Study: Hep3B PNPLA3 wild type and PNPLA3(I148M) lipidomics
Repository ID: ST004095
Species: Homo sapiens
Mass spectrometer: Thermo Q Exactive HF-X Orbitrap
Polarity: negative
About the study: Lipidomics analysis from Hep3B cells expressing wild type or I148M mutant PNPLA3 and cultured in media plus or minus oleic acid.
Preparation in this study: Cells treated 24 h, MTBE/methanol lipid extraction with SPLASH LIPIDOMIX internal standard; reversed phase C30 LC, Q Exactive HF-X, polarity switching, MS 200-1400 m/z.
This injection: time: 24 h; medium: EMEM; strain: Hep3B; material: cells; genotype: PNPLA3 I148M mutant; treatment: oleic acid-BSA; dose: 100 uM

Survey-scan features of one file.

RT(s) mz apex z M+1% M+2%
1136 659.454 4.5e4 - - -
1138 713.620 8.6e4 - - -
1138 1433.944 4.1e4 1 87 -
1139 1411.964 2.6e5 1 95 42
1141 1476.998 2.5e5 - - -
1141 1498.977 6.0e4 - - -
1142 248.885 6.0e4 - - -
1143 1437.980 2.4e5 1 88 45
1143 229.144 4.0e4 - - -
1143 274.977 9.9e4 - - -
1143 1499.988 6.0e4 1 63 -
1143 1459.961 4.7e4 1 82 -
1144 520.910 3.7e5 1 11 -
1145 1373.947 2.6e5 1 72 33
1145 846.755 1.2e5 1 82 -
1145 699.478 5.9e4 1 53 -
1145 1396.932 5.3e4 - - -
1146 820.740 1.1e5 1 46 -
1146 1557.924 4.4e4 - - -
1147 1421.945 2.2e5 1 97 -
1147 1489.934 8.0e4 1 91 42
1147 822.755 7.1e4 1 40 -
1148 848.771 4.1e5 1 54 20
1148 580.575 8.3e4 1 20 -
1148 916.756 5.7e4 - - -
1148 699.980 5.3e4 2 59 -
1149 248.972 3.4e5 - - -
1149 500.438 1.1e5 - - -
1149 481.332 1.1e5 - - -
1149 1509.929 5.7e4 1 67 -
1149 1558.926 5.1e4 1 62 -
1149 1651.921 4.6e4 1 112 -
1150 712.487 1.7e5 2 83 -
1150 280.983 5.6e4 - - -
1150 748.619 4.6e4 - - -
1151 1515.948 1.8e5 1 82 40
1151 552.544 8.4e4 - - -
1151 294.179 6.6e4 - - -
1151 383.353 4.4e4 - - -
1151 1577.916 4.4e4 - - -
1152 584.533 1.2e5 - - -
1152 236.105 7.4e4 - - -
1152 513.451 1.0e5 - - -
1152 1583.933 9.8e4 1 93 51
1152 716.616 4.6e4 - - -
1152 529.471 4.1e4 - - -
1153 1475.991 3.6e5 - - -
1153 611.561 2.0e5 - - -
1153 556.501 1.6e5 - - -
1153 713.490 8.7e4 - - -
1153 214.380 6.5e4 - - -
1153 727.600 6.3e4 - - -
1153 290.866 6.3e4 - - -
1153 471.404 5.9e4 - - -
1153 1535.943 5.2e4 1 84 -
1153 542.486 4.6e4 - - -
1154 300.920 4.8e4 - - -
1155 293.176 3.0e5 - - -
1155 725.495 1.7e5 2 87 -
1155 1609.951 8.3e4 1 102 60
1155 640.595 6.5e4 - - -
1155 1677.937 4.7e4 1 88 -
1155 287.866 4.0e4 - - -
1156 527.467 4.1e5 1 41 -
1156 555.498 3.4e5 - - -
1156 565.556 2.3e5 1 48 -
1156 1541.963 1.3e5 1 100 55
1156 623.599 4.3e4 - - -
1156 1388.967 4.2e4 - - -
1156 668.626 4.1e4 - - -
1156 213.910 4.1e4 - - -
1157 862.685 6.5e4 1 86 -
1157 1294.124 6.2e4 1 73 -
1158 612.564 8.7e4 - - -
1158 726.498 6.7e4 - - -
1160 1413.978 1.5e5 1 88 46
1160 457.388 7.1e4 - - -
1160 288.140 4.9e4 - - -
1162 1479.012 1.8e5 - - -
1162 485.420 1.1e5 - - -
1163 604.872 4.5e4 - - -
1163 1481.018 4.2e4 - - -
1164 385.939 1.5e5 1 25 -
1164 468.896 6.7e4 - - -
1164 1461.976 5.8e4 1 71 52
1164 248.936 5.5e4 - - -
1164 606.948 4.0e4 - - -
1165 1439.995 2.6e5 1 89 47
1165 656.885 6.1e4 - - -
1165 248.940 5.7e4 - - -
1165 231.985 4.7e4 - - -
1165 230.986 4.3e4 - - -
1166 249.035 1.2e5 - - -
1166 400.909 1.0e5 - - -
1166 822.755 8.9e4 - - -
1166 848.772 6.2e4 1 60 -
1166 1502.005 4.3e4 - - -
1167 504.936 1.4e5 - - -
1167 510.881 4.6e4 - - -
1168 248.972 4.1e5 - - -
1168 839.619 4.4e4 - - -
1168 1466.011 4.2e4 - - -
1169 650.868 4.1e4 - - -
1170 1375.963 1.4e5 1 61 -
1170 1592.373 5.3e4 1 110 -
1170 248.892 5.2e4 - - -
1171 769.570 4.8e4 - - -
1171 975.907 4.2e4 1 63 -
1171 1095.854 4.1e4 1 79 -
1172 995.876 1.9e5 1 65 25
1172 713.996 8.0e4 - - -
1172 777.634 4.4e4 - - -
1173 579.572 1.8e5 - - -
1173 1517.964 1.0e5 1 95 49
1173 860.590 7.6e4 1 32 -
1173 1585.951 6.0e4 1 102 -
1173 514.454 5.0e4 - - -
1173 799.610 4.0e4 - - -
1174 1013.826 7.1e4 - - -
1174 582.531 4.1e4 - - -
1175 499.435 2.9e5 - - -
1175 713.495 1.0e5 1 48 -
1175 569.514 7.3e4 - - -
1175 239.129 4.4e4 - - -
1175 426.403 4.4e4 - - -
1176 1449.976 3.6e5 1 92 -
1176 583.530 2.8e5 - - -
1176 695.655 5.8e4 - - -
1176 727.004 1.1e5 - - -
1177 1475.992 4.1e5 1 85 60
1177 639.593 1.1e5 - - -
1177 541.483 9.2e4 - - -
1177 407.169 8.8e4 - - -
1177 1611.965 6.7e4 1 91 60
1177 1491.951 4.5e4 1 86 -
1177 1587.957 4.1e4 - - -
1178 299.919 4.0e5 - - -
1178 1543.979 1.3e5 1 72 -
1178 221.154 5.8e4 - - -
1178 773.642 4.0e4 - - -
1178 299.259 4.0e4 - - -
1180 726.502 1.2e5 1 57 -
1180 220.877 1.2e5 - - -
1181 248.993 5.3e4 - - -
1181 410.966 4.8e4 - - -
1181 508.876 4.0e4 - - -
1182 378.918 3.6e5 - - -
1182 848.771 3.1e5 1 62 -
1182 1481.027 1.4e5 - - -
1182 873.719 9.0e4 1 55 -
1182 248.984 8.0e4 - - -
1182 248.931 6.7e4 - - -
1182 368.889 5.4e4 - - -
1183 1416.998 1.0e5 1 33 -
1183 221.878 7.7e4 - - -
1183 435.894 5.6e4 - - -
1183 876.800 5.4e4 - - -
1183 847.703 5.2e4 - - -
1183 240.928 4.9e4 - - -
1183 265.938 4.2e4 - - -
1183 214.382 9.9e4 - - -
1183 248.927 6.5e4 - - -
1183 874.787 6.4e4 - - -
1183 386.939 6.2e4 - - -
1184 248.884 1.5e5 - - -
1184 1415.994 6.5e4 - - -
1184 330.993 6.1e4 - - -
1184 326.904 4.8e4 - - -
1184 226.985 4.6e4 - - -
1185 249.029 1.7e5 - - -
1185 1442.011 1.6e5 1 94 46
1185 949.750 1.3e5 1 77 -
1185 300.902 4.8e4 - - -
1185 265.950 4.3e4 - - -
1185 243.946 4.0e4 - - -
1186 250.964 3.3e5 - - -
1186 248.888 2.4e5 - - -
1186 266.932 5.9e4 - - -
1186 225.007 5.3e4 - - -
1186 356.144 5.0e4 - - -
1186 394.892 5.0e4 - - -
1187 328.980 5.0e4 - - -
1187 372.902 4.7e4 - - -
1187 229.937 4.6e4 - - -
1188 334.997 1.5e5 - - -
1188 332.922 1.5e5 - - -
1188 455.411 6.2e4 - - -
1188 486.997 5.2e4 - - -
1188 302.831 4.0e4 - - -
1189 249.035 1.9e5 - - -
1189 248.975 1.7e5 - - -
1189 1294.125 9.9e4 1 79 52
1189 308.916 5.1e4 - - -
1189 288.936 4.5e4 - - -
1189 472.917 4.1e4 - - -
1190 306.919 1.5e5 - - -
1190 238.931 1.4e5 - - -
1190 400.909 1.4e5 - - -
1190 514.893 1.2e5 - - -
1190 298.957 5.0e4 - - -
1191 452.922 3.8e5 - - -
1191 504.936 2.5e5 - - -
1191 446.906 2.1e5 - - -
1191 248.988 7.9e4 - - -
1191 436.949 7.6e4 - - -
1191 597.546 6.1e4 - - -
1191 488.893 5.8e4 - - -
1191 464.955 5.2e4 - - -
1191 401.925 4.5e4 - - -
1191 352.988 4.4e4 - - -
1191 532.942 4.3e4 - - -
1191 436.877 4.1e4 - - -
1191 1469.028 4.0e4 - - -
1191 402.984 1.3e5 - - -
1191 536.884 1.3e5 - - -
1191 588.897 1.1e5 - - -
1191 656.886 9.9e4 - - -
1191 442.894 8.8e4 - - -
1191 468.896 8.7e4 - - -
1191 667.624 7.2e4 - - -
1191 510.881 6.3e4 - - -
1191 719.586 4.7e4 - - -
1191 604.871 4.6e4 - - -
1192 374.906 1.1e5 - - -
1192 582.880 8.0e4 - - -
1193 813.597 1.9e5 1 56 -
1193 762.602 9.5e4 1 36 -
1193 737.581 6.9e4 1 41 -
1193 624.868 5.5e4 - - -
1193 556.880 5.1e4 - - -
1193 273.980 5.1e4 - - -
1193 798.606 4.8e4 - - -
1194 249.028 9.3e4 - - -
1194 280.898 5.1e4 - - -
1194 297.059 4.5e4 - - -
1195 430.069 1.2e5 - - -
1196 218.877 7.2e4 - - -
1196 285.031 4.4e4 - - -
1197 1403.994 3.0e5 1 84 42
1197 204.970 1.8e5 - - -
1197 224.880 6.9e4 - - -
1197 328.998 5.3e4 - - -
1198 975.766 3.5e5 1 72 19
1198 250.109 1.5e5 - - -
1198 247.819 1.4e5 - - -
1198 727.511 9.5e4 2 72 -
1198 1481.027 8.7e4 - - -
1198 1546.997 6.2e4 - - -
1198 673.481 5.4e4 - - -
1198 303.913 4.9e4 - - -
1199 1478.008 2.0e5 1 87 88
1199 348.954 1.3e5 - - -
1199 949.750 1.3e5 1 90 -
1199 594.591 8.5e4 - - -
1199 373.050 4.7e4 - - -
1199 410.967 4.4e4 - - -
1199 229.144 4.3e4 - - -
1199 286.027 2.5e5 - - -
1199 202.928 2.2e5 - - -
1199 222.878 1.8e5 - - -
1199 216.879 9.9e4 - - -
1199 214.379 8.6e4 - - -
1199 215.128 5.4e4 - - -
1199 226.971 4.6e4 - - -
1199 241.996 4.6e4 - - -
1200 1482.038 9.8e4 1 82 30
1200 248.984 8.7e4 - - -
1200 850.788 6.8e4 - - -
1200 1519.979 4.5e4 - - -
1200 387.102 4.4e4 - - -
1201 593.588 1.8e5 - - -
1201 1545.992 6.9e4 - - -
1201 333.938 5.7e4 - - -
1201 296.893 5.6e4 - - -
1201 664.670 4.8e4 - - -
1201 248.713 4.6e4 - - -
1201 394.892 4.2e4 - - -
1201 383.353 4.1e4 - - -
1201 637.589 4.1e4 - - -
1201 610.562 4.0e4 - - -
1202 470.972 8.5e4 - - -
1202 443.062 4.5e4 - - -
1202 206.942 4.4e4 - - -
1202 271.228 4.2e4 - - -
1202 668.627 4.1e4 - - -
1202 723.686 4.0e4 - - -
1203 813.597 1.7e5 1 47 -
1203 793.629 8.0e4 1 39 -
1203 713.620 6.9e4 1 45 -
1203 763.605 6.3e4 - - -
1203 578.869 4.5e4 - - -
1203 604.872 4.2e4 - - -
1204 737.580 5.9e4 - - -
1204 556.881 4.6e4 - - -
1204 859.587 4.4e4 - - -
1204 798.606 4.4e4 - - -
1204 510.881 4.3e4 - - -
1204 719.586 4.1e4 - - -
1205 274.976 2.0e5 - - -
1205 588.897 1.3e5 - - -
1205 536.884 1.3e5 - - -
1205 656.885 9.7e4 - - -
1205 538.959 7.4e4 - - -
1205 762.602 6.1e4 - - -
1205 367.960 4.6e4 - - -
1205 248.993 4.3e4 - - -
1206 385.939 2.1e5 - - -
1206 504.936 1.9e5 - - -
1206 430.928 7.3e4 - - -
1207 248.936 8.3e4 - - -
1207 227.092 6.0e4 - - -
1207 396.967 4.5e4 - - -
1207 330.036 4.3e4 - - -
1207 532.942 4.2e4 - - -
1208 942.850 7.8e4 1 82 -
1208 272.019 6.3e4 - - -
1208 248.948 2.7e5 - - -
1208 248.891 1.8e5 - - -
1208 362.941 1.3e5 - - -
1208 214.379 7.5e4 - - -
1208 371.901 6.9e4 - - -
1208 359.071 6.8e4 - - -
1209 977.781 2.2e5 1 72 24
1209 285.909 5.7e4 - - -
1209 371.045 4.3e4 - - -
1209 216.981 4.1e4 - - -
1210 951.766 2.8e5 1 76 25
1210 925.750 2.1e5 1 58 -
1210 239.092 7.7e4 - - -
1210 248.985 6.3e4 - - -
1210 1444.026 4.6e4 - - -
1213 856.763 5.2e4 - - -
1214 207.088 6.4e4 - - -
1215 849.719 2.1e5 1 62 17
1215 217.000 4.7e4 - - -
1215 215.004 8.8e4 - - -
1215 891.721 5.5e4 1 78 56
1215 268.954 4.7e4 - - -
1215 257.052 4.5e4 - - -
1215 299.026 4.2e4 - - -
1216 226.966 2.6e5 1 15 17
1216 225.007 1.0e5 - - -
1216 1003.796 1.0e5 1 90 28
1217 977.782 2.1e5 1 52 -
1217 336.941 9.4e4 - - -
1218 251.092 4.1e4 - - -
1220 210.999 4.4e4 - - -
1221 310.931 4.1e5 - - -
1221 227.981 7.8e4 - - -
1221 1459.042 7.7e4 - - -
1222 204.970 1.9e5 - - -
1222 214.382 9.1e4 - - -
1222 541.483 8.6e4 - - -
1222 513.451 8.0e4 - - -
1222 407.169 6.6e4 - - -
1222 272.019 4.9e4 - - -
1222 298.957 4.8e4 - - -
1222 280.966 4.6e4 - - -
1222 328.903 4.3e4 - - -
1222 453.926 4.2e4 - - -
1223 446.906 1.9e5 - - -
1223 306.919 1.7e5 - - -
1223 367.906 1.0e5 - - -
1223 953.781 9.1e4 1 49 -
1223 1432.023 8.0e4 - - -
1223 569.514 6.4e4 - - -
1223 956.864 6.4e4 1 71 -
1223 636.638 5.9e4 - - -
1223 1484.055 5.4e4 1 101 54
1223 371.901 4.9e4 - - -
1223 316.958 4.0e4 - - -
1224 527.467 3.4e5 - - -
1224 536.884 1.5e5 - - -
1224 317.951 1.0e5 - - -
1224 248.936 9.1e4 - - -
1224 514.893 8.7e4 - - -
1224 485.420 8.4e4 - - -
1224 471.404 5.2e4 - - -
1224 472.917 4.5e4 - - -
1224 582.880 4.4e4 - - -
1224 260.916 4.1e4 - - -
1225 378.918 3.4e5 1 10 -
1225 555.498 2.7e5 1 42 -
1225 248.888 2.4e5 - - -
1225 504.936 2.2e5 - - -
1225 274.976 1.7e5 - - -
1225 607.603 1.5e5 1 55 -
1225 611.562 1.4e5 - - -
1225 735.582 8.6e4 - - -
1225 814.601 5.6e4 - - -
1225 300.902 4.8e4 - - -
1225 499.435 2.3e5 - - -
1225 202.928 2.3e5 - - -
1225 583.530 1.9e5 1 41 -
1225 621.619 1.5e5 1 50 -
1225 348.954 1.3e5 - - -
1225 639.593 1.0e5 - - -
1225 667.623 8.5e4 1 48 -
1225 588.897 7.2e4 - - -
1225 1433.029 6.6e4 - - -
